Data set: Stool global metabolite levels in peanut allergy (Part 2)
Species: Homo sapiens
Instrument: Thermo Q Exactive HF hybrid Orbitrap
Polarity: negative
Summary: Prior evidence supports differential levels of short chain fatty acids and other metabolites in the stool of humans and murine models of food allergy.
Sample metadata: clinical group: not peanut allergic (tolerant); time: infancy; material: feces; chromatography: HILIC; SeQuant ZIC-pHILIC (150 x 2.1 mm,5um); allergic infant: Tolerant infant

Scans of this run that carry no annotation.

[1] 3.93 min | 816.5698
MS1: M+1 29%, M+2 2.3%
407.2811(10000)
408.2845(9565)
816.5735(3303)

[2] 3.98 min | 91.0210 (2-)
59.9662(1133)
74.9897(10000)
75.9611(482)
91.0211(1719)
93.0003(6987)

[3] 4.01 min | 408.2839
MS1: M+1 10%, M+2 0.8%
69.0335(67)
408.2847(10000)

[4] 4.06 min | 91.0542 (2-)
59.9662(1213)
74.9898(10000)
75.9612(402)
93.0004(6958)

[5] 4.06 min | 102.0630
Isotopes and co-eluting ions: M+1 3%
76.0090(95)
83.0980(147)
95.9075(108)
102.0632(10000)

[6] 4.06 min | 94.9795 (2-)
76.9690(10000)
94.9797(4165)

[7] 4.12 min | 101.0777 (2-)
76.8252(3176)
77.9510(3328)
80.3082(3541)
80.4275(2833)
84.0008(2840)
84.0893(2840)
84.1481(2919)
101.0799(10000)
106.9048(3393)
107.8933(3294)

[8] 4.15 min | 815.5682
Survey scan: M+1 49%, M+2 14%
407.2811(10000)
815.5697(1471)

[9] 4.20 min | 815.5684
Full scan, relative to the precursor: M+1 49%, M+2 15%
407.2812(10000)
815.5703(1694)

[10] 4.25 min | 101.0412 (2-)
77.1259(9160)
77.1305(10000)
96.2263(9429)
107.2922(8628)

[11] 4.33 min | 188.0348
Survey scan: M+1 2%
144.0448(10000)
188.0350(884)

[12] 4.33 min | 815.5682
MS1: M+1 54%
407.2812(10000)
815.5703(1771)

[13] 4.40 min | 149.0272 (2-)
73.7421(972)
76.9824(786)
80.4414(757)
84.1332(817)
84.3558(861)
101.0232(1191)
121.7942(795)
133.2717(937)
149.0273(10000)
155.4528(792)

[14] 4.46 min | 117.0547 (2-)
71.0492(8301)
73.0281(308)
76.8388(333)
76.8608(299)
76.9758(304)
80.3149(288)
84.0604(336)
107.8886(278)
117.0549(10000)
133.2140(392)

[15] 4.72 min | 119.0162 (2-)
70.5556(8047)
76.8267(8384)
77.9459(8247)
80.2267(9351)
80.3076(8252)
83.9883(8042)
87.9190(10000)
107.8866(8369)
119.0163(9341)
133.1501(9077)

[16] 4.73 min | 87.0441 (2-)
58.9349(326)
73.4999(283)
76.7166(394)
76.7299(345)
76.9073(327)
77.9407(343)
80.2121(347)
87.0441(10000)
96.2192(385)
96.2253(433)

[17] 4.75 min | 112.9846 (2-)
68.9947(10000)
112.9841(640)

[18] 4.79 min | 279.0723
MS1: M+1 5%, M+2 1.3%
59.0127(746)
73.0285(2710)
83.0128(658)
111.0079(5767)
112.9871(779)
115.0391(3726)
143.0343(10000)
145.0137(1124)
169.0137(1691)
279.0721(1156)

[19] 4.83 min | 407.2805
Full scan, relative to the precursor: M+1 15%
407.2811(10000)

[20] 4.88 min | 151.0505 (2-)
76.8465(694)
76.8687(840)
84.0459(625)
87.9724(753)
96.2297(620)
108.0442(2053)
133.1711(957)
136.0150(612)
151.0499(10000)
155.3275(923)

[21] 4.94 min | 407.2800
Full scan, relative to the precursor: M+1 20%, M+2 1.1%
69.0334(99)
407.2811(10000)

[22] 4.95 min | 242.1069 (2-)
79.9562(183)
96.9591(3093)
242.1074(10000)

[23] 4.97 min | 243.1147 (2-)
79.9562(114)
95.9512(71)
96.9591(1759)
243.1151(10000)
345.1403(97)
389.2694(62)

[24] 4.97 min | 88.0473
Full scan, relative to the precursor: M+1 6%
69.9387(59)
77.9477(71)
83.1053(61)
88.0475(10000)

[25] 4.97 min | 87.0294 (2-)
87.0441(10000)

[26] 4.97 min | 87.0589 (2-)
87.0442(10000)

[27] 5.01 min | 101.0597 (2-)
56.9947(664)
60.9917(324)
76.8507(82)
76.9746(79)
77.9443(74)
80.3508(76)
86.3647(76)
96.2276(76)
96.7753(84)
101.0599(10000)

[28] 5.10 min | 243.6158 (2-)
79.9560(137)
95.9510(54)
96.9591(1555)
243.6167(10000)
346.1429(54)

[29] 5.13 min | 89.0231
71.0125(257)
76.8860(499)
76.8906(291)
76.9363(301)
84.0319(257)
84.0376(244)
87.0072(184)
89.0234(10000)

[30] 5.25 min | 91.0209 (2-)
59.9662(1034)
74.9897(10000)
75.9612(417)
91.0211(1650)
93.0003(6899)

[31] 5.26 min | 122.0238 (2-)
54.1244(558)
58.9335(548)
76.9381(673)
78.0334(1731)
84.0658(583)
92.2711(564)
94.0287(520)
107.8789(610)
122.0239(10000)
133.0941(966)

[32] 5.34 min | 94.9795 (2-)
76.9690(10000)
94.9796(4109)

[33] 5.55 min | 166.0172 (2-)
79.9563(4487)
80.9639(326)
166.0174(10000)

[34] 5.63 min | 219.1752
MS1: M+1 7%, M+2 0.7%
58.9327(59)
77.9394(67)
107.8697(53)
133.0653(84)
219.1755(10000)

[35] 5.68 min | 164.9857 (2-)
79.9561(410)
80.9641(10000)
164.9858(6021)

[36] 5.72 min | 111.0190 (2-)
65.0817(296)
76.6707(431)
76.7327(353)
76.8740(320)
76.9434(292)
81.0447(365)
83.7917(431)
88.4163(317)
107.8865(407)
111.0191(10000)

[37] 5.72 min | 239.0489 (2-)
79.9564(836)
80.9640(119)
96.9591(2637)
223.0289(127)
239.0492(10000)
381.1395(389)

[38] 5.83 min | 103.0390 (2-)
57.0335(6631)
58.9358(352)
60.7425(320)
76.8262(465)
86.3670(520)
96.2280(443)
99.4760(323)
103.0391(10000)
107.8800(419)
110.7308(364)

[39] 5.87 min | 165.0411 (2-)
79.9562(382)
80.9641(8457)
108.0194(1753)
126.0301(798)
165.0412(10000)

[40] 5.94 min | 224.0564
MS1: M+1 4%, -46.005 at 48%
66.0338(1271)
68.9973(610)
90.0337(887)
92.0493(264)
106.0286(341)
108.0446(1636)
136.0395(551)
164.0349(8564)
224.0566(10000)

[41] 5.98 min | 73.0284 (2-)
70.6940(56)
73.0285(10000)
77.9413(56)
83.1380(53)
83.1608(52)
86.3622(53)

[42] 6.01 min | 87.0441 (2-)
50.8583(91)
67.5515(89)
76.6441(115)
76.6632(92)
80.0594(84)
80.0875(101)
83.7689(103)
87.0442(10000)
91.9353(115)
96.2283(103)

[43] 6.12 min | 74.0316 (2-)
70.6215(52)
74.0318(10000)
76.7657(52)
76.7829(52)
86.3563(53)

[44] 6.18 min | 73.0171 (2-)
73.0285(10000)

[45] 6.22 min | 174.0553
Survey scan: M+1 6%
58.0287(1960)
77.0162(413)
83.9702(319)
83.9761(313)
100.0757(1618)
128.0492(957)
128.0709(5347)
130.0654(10000)
132.0656(1208)
174.0553(7330)

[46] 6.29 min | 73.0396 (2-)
73.0285(10000)

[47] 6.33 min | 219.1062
71.0128(926)
71.0492(1037)
72.0525(818)
88.0394(10000)
89.0427(4692)
146.0816(2112)
147.0852(4138)
219.1074(9977)

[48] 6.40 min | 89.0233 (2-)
54.1257(179)
64.4145(170)
70.1225(184)
77.9420(206)
79.9955(164)
86.3656(175)
87.0073(159)
87.4968(171)
89.0234(10000)
96.2248(204)

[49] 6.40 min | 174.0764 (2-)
58.0287(1145)
86.0597(268)
100.0758(911)
128.0501(434)
128.0708(4207)
130.0653(5508)
132.0655(945)
174.0758(10000)

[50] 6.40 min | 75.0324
59.9659(321)
65.0322(86)
70.4548(107)
70.5601(113)
75.0326(10000)

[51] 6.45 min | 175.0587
58.0286(1500)
107.8762(914)
112.9842(1051)
128.0703(1165)
129.0746(6424)
130.0642(810)
131.0688(10000)
133.0692(838)
143.9594(764)
175.0589(7450)

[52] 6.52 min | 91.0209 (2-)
59.9661(1116)
74.9897(10000)
75.9612(541)
91.0211(1729)
93.0003(6782)

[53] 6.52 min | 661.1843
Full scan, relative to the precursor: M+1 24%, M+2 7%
57.0336(938)
59.0128(2917)
65.0023(1063)
83.0129(2092)
111.0078(4548)
175.0609(1466)
203.0559(889)
229.0355(6055)
279.0726(2477)
661.1848(10000)

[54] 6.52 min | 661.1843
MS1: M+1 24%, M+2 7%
57.0335(956)
59.0127(2688)
65.0022(1063)
83.0128(2235)
111.0079(4644)
136.9871(872)
175.0610(1390)
229.0355(5894)
279.0724(2399)
661.1848(10000)

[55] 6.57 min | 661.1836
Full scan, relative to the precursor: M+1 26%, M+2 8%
59.0128(3215)
65.0021(1144)
83.0128(2166)
111.0078(4690)
112.9871(1231)
136.9872(1066)
175.0607(1831)
229.0355(6484)
279.0727(2556)
661.1851(10000)

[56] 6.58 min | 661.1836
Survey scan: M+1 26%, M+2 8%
59.0127(3286)
65.0021(1192)
83.0127(2435)
111.0078(4712)
112.9872(1216)
136.9871(1074)
175.0607(1906)
229.0354(6450)
279.0725(2849)
661.1846(10000)

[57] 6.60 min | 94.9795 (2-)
76.9690(10000)
94.9796(4207)

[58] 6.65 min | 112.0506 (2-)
76.4251(73)
77.9419(91)
83.3415(85)
83.3726(78)
83.5318(82)
86.3648(73)
87.4211(78)
107.8804(81)
110.0348(80)
112.0507(10000)

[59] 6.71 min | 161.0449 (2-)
59.0126(1541)
71.0128(9160)
73.0285(3145)
75.0077(5552)
85.0285(3811)
87.0073(1188)
95.0125(959)
101.0233(5527)
113.0235(4287)
161.0449(10000)

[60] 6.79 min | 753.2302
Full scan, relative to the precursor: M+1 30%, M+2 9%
57.0334(374)
59.0128(1236)
65.0021(386)
83.0128(1012)
111.0078(1719)
175.0606(1624)
203.0561(652)
205.0348(450)
229.0354(4771)
339.0937(10000)

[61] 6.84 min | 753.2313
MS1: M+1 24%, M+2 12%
57.0334(448)
59.0128(1426)
83.0128(1140)
111.0078(1620)
136.9874(431)
175.0609(1334)
203.0555(545)
205.0349(467)
229.0354(4731)
339.0936(10000)

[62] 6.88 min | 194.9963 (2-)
79.9563(333)
80.9642(10000)
194.9967(9619)

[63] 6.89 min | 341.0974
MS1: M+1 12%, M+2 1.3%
59.0127(3716)
83.0128(3103)
111.0078(4360)
113.0122(1600)
175.0606(2494)
177.0650(2078)
229.0355(4858)
230.0385(1920)
231.0403(10000)
341.0985(9912)

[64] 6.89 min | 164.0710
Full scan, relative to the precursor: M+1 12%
72.0081(2632)
120.0444(2925)
147.0444(9839)
164.0711(10000)

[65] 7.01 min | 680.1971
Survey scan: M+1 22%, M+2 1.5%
57.0334(771)
59.0128(2323)
83.0128(1631)
111.0077(2607)
175.0608(2496)
176.0643(869)
229.0355(5835)
230.0390(3601)
339.0938(10000)
340.0972(9312)

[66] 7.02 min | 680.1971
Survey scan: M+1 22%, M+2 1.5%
59.0128(2184)
83.0129(1620)
111.0079(2839)
175.0608(2179)
176.0644(1048)
203.0556(987)
229.0354(6392)
230.0392(3606)
339.0939(10000)
340.0974(9888)

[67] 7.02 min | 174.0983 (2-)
75.0118(2085)
156.0748(9468)
174.0985(10000)

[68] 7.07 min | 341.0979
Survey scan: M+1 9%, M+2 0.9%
57.0335(1213)
59.0128(3677)
83.0127(2798)
111.0079(3967)
175.0607(1992)
177.0655(1938)
229.0354(4634)
230.0393(1885)
231.0403(10000)
341.0987(8711)

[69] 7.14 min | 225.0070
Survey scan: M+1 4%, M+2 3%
57.0335(782)
79.9563(757)
80.9641(5317)
85.0285(1907)
99.0442(696)
113.0235(1349)
143.0343(631)
194.9964(2119)
206.9958(201)
225.0074(10000)

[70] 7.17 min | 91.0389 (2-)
59.0128(4995)
59.9662(1151)
71.0125(306)
72.9920(440)
74.9897(10000)
75.9611(645)
93.0003(6880)

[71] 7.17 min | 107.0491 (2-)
76.4756(85)
79.8332(67)
83.3357(73)
83.4443(72)
83.5328(68)
83.5768(77)
87.4340(66)
107.0493(10000)
121.7823(75)
123.0441(454)

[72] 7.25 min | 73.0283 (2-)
73.0285(10000)

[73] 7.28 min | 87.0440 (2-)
65.6064(265)
67.9079(256)
72.5078(263)
73.8595(266)
76.9846(266)
77.1100(302)
77.2775(295)
77.9364(279)
87.0442(10000)
96.2153(409)

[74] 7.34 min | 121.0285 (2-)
70.6959(120)
76.8485(112)
83.7844(124)
92.0261(122)
93.0336(400)
106.6443(128)
107.8758(176)
121.0286(10000)
133.6487(119)
136.6297(133)

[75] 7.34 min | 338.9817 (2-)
57.0335(1166)
59.0128(3091)
83.0128(2419)
111.0079(4268)
112.9871(935)
136.9872(699)
175.0608(3213)
203.0559(1071)
205.0353(989)
229.0355(10000)

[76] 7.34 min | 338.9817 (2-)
57.0335(996)
59.0128(2416)
83.0128(2085)
111.0078(3552)
112.9870(798)
175.0607(2805)
203.0559(1058)
205.0353(962)
229.0355(10000)
247.0463(656)

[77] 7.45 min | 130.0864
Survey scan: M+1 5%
77.0130(78)
77.0301(93)
77.0348(91)
77.9437(107)
80.9399(73)
96.9782(81)
130.0865(10000)

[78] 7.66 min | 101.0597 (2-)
56.9947(3608)
60.9921(2178)
76.2993(492)
77.9382(514)
79.6975(450)
79.7305(479)
83.3930(424)
83.4060(435)
91.5308(514)
101.0598(10000)

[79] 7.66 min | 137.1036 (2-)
76.1101(129)
77.9429(173)
79.4840(178)
83.1133(193)
83.1189(137)
83.1864(137)
91.2209(166)
133.3564(146)
133.3673(192)
137.1038(10000)

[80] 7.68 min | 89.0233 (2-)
56.7794(161)
59.0127(158)
70.2963(183)
70.6965(167)
73.2918(159)
76.4567(243)
76.5440(201)
83.5632(196)
89.0234(10000)
106.4740(159)

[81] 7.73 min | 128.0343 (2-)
69.9739(169)
76.2947(196)
76.2996(176)
79.7798(175)
96.0772(207)
121.7842(172)
121.7944(176)
128.0345(10000)
133.3490(230)
149.3651(175)

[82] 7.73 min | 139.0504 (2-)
80.0370(3860)
95.0605(10000)
121.0398(4412)
139.0506(8301)

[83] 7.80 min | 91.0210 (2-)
59.0127(1052)
59.9662(1168)
74.9897(10000)
75.9612(451)
91.0211(1666)
93.0003(7012)

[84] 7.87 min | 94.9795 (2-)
76.9690(10000)
94.9796(4250)

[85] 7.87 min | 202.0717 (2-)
59.0127(715)
61.9873(1879)
79.7024(129)
84.0444(1356)
91.4935(106)
140.0707(755)
156.0660(574)
158.0817(325)
184.0608(420)
202.0720(10000)

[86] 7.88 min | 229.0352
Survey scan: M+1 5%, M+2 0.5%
59.0127(479)
65.0022(4927)
111.0079(10000)
136.9873(7715)
154.9978(614)
229.0355(8770)

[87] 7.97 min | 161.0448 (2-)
59.0127(714)
71.0128(2520)
73.0283(660)
81.0335(589)
85.0284(528)
97.0286(1101)
99.0441(507)
115.0394(806)
143.0343(670)
161.0450(10000)

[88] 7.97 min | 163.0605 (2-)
71.0125(592)
73.0285(4302)
76.9474(173)
81.0334(387)
83.9546(167)
99.0441(1174)
101.0231(178)
145.0497(3516)
155.3262(181)
163.0606(10000)

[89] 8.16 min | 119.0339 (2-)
55.0176(377)
70.8607(255)
71.0126(281)
73.0281(365)
80.5639(282)
101.0235(1442)
107.8751(283)
119.0341(10000)
133.4292(363)
133.4404(256)

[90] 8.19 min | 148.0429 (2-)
54.1252(2681)
77.8248(2900)
79.0879(2416)
83.6284(2554)
83.6936(2480)
100.0391(2773)
121.7788(2401)
133.6798(3103)
148.0426(10000)
159.0604(2467)

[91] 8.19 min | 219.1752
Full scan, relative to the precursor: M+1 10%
72.9305(50)
77.9430(98)
80.0726(50)
117.8515(58)
203.1436(60)
207.0169(54)
219.1755(10000)

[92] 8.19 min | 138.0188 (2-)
94.0288(10000)
138.0186(1609)

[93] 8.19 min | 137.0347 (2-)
66.0339(493)
93.0448(10000)
137.0349(1531)

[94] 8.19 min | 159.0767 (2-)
72.0443(254)
87.0550(713)
88.0394(4255)
98.0594(276)
99.0073(582)
107.8783(213)
115.0866(2756)
116.0705(277)
155.2769(201)
159.0771(10000)

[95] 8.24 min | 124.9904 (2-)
79.9563(5142)
94.9798(2827)
106.9799(834)
124.9905(10000)

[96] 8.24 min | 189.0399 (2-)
99.0079(1522)
99.0804(311)
127.0754(307)
129.0185(10000)
129.0545(883)
174.0163(2301)
189.0402(4468)

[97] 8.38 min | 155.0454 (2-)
72.9921(1208)
81.0449(747)
93.0449(2170)
109.0398(6777)
137.0349(2612)
155.0456(10000)

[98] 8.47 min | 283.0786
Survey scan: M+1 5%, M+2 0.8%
61.9873(10000)

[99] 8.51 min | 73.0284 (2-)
64.4181(66)
67.3123(78)
67.4531(75)
70.6987(71)
73.0285(10000)
76.4011(73)
76.5134(92)
83.4971(109)
83.6306(70)
86.3647(108)

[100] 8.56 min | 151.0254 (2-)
107.0493(96)
108.0194(2455)
126.0299(172)
151.0256(10000)
